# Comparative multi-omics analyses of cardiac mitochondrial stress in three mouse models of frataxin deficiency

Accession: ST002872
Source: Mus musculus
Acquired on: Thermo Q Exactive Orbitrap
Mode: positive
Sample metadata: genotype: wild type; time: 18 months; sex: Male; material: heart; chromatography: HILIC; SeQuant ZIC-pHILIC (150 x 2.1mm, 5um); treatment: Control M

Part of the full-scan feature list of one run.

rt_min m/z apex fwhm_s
11.15 177.088 3.7e4 15
11.17 185.071 4.3e5 15
11.17 251.069 4.0e5 12
11.17 125.000 3.0e5 13
11.17 166.026 2.4e5 16
11.17 849.198 8.9e4 11
11.17 153.102 5.3e4 10
11.17 183.062 4.9e4 33
11.17 310.056 4.8e4 10
11.17 113.035 4.4e4 16
11.17 323.068 4.3e4 13
11.17 248.149 4.1e4 11
11.19 457.168 2.1e5 23
11.19 685.204 4.6e4 5
11.21 395.161 1.7e5 16
11.21 471.141 1.7e5 9
11.21 305.171 1.1e5 13
11.21 252.054 5.3e4 6
11.23 360.150 2.5e5 35
11.23 128.143 1.0e5 50
11.23 553.119 9.7e4 12
11.23 305.101 7.7e4 10
11.23 973.214 7.3e4 9
11.23 263.050 6.2e4 16
11.23 191.164 4.0e4 11
11.25 287.037 1.8e5 16
11.25 595.159 1.6e5 11
11.25 483.187 9.8e4 9
11.25 482.198 8.5e4 11
11.25 838.220 6.9e4 7
11.25 239.128 5.3e4 29
11.25 562.194 3.8e4 6
11.25 130.123 3.7e4 6
11.25 91.058 3.5e4 7
11.25 166.055 3.0e4 12
11.27 428.179 4.3e5 11
11.27 219.097 1.9e5 13
11.27 162.022 1.3e5 15
11.27 308.057 7.2e4 9
11.27 264.047 5.8e4 15
11.27 182.058 5.6e4 12
11.27 373.322 4.6e4 21
11.27 124.024 4.0e4 11
11.27 242.126 3.7e4 12
11.29 77.021 1.2e5 16
11.29 114.062 8.4e4 17
11.29 962.239 7.3e4 11
11.29 401.110 6.1e4 9
11.29 167.093 5.9e4 22
11.29 263.055 4.2e4 23
11.29 122.077 4.1e4 11
11.29 150.091 3.5e4 7
11.31 233.059 3.2e5 16
11.31 677.137 1.3e5 18
11.31 358.073 1.2e5 12
11.31 76.021 1.1e5 16
11.31 387.064 9.4e4 10
11.31 336.140 8.1e4 12
11.31 346.038 7.2e4 6
11.31 333.169 5.4e4 12
11.31 108.081 5.1e4 9
11.31 127.061 4.5e4 13
11.31 798.240 4.3e4 7
11.31 76.020 3.9e4 16
11.33 637.158 3.8e5 11
11.33 513.140 2.6e5 15
11.33 291.065 1.2e5 17
11.33 653.122 1.1e5 11
11.33 156.042 6.4e4 13
11.33 294.228 5.8e4 33
11.33 366.144 5.6e4 10
11.33 142.032 5.6e4 15
11.33 155.118 5.5e4 44
11.33 435.161 4.3e4 11
11.33 199.108 3.7e4 23
11.35 283.042 1.4e5 13
11.35 114.063 6.6e4 7
11.35 201.123 5.4e4 15
11.35 922.258 4.4e4 6
11.35 456.201 4.3e4 7
11.35 173.128 4.0e4 18
11.35 227.103 3.8e4 9
11.35 106.086 3.7e4 6
11.35 176.071 3.3e4 9
11.35 124.052 3.0e4 7
11.37 158.165 1.6e5 47
11.37 633.192 1.4e5 12
11.37 308.120 6.6e4 7
11.37 72.081 5.1e4 11
11.37 185.021 4.6e4 7
11.37 163.075 4.0e4 19
11.37 159.100 3.7e4 11
11.39 519.179 2.3e5 15
11.39 262.151 7.3e4 15
11.39 214.084 6.7e4 9
11.39 76.076 6.4e4 17
11.39 659.139 5.9e4 10
11.39 114.063 5.4e4 5
11.39 289.162 4.6e4 11
11.39 320.091 4.2e4 15
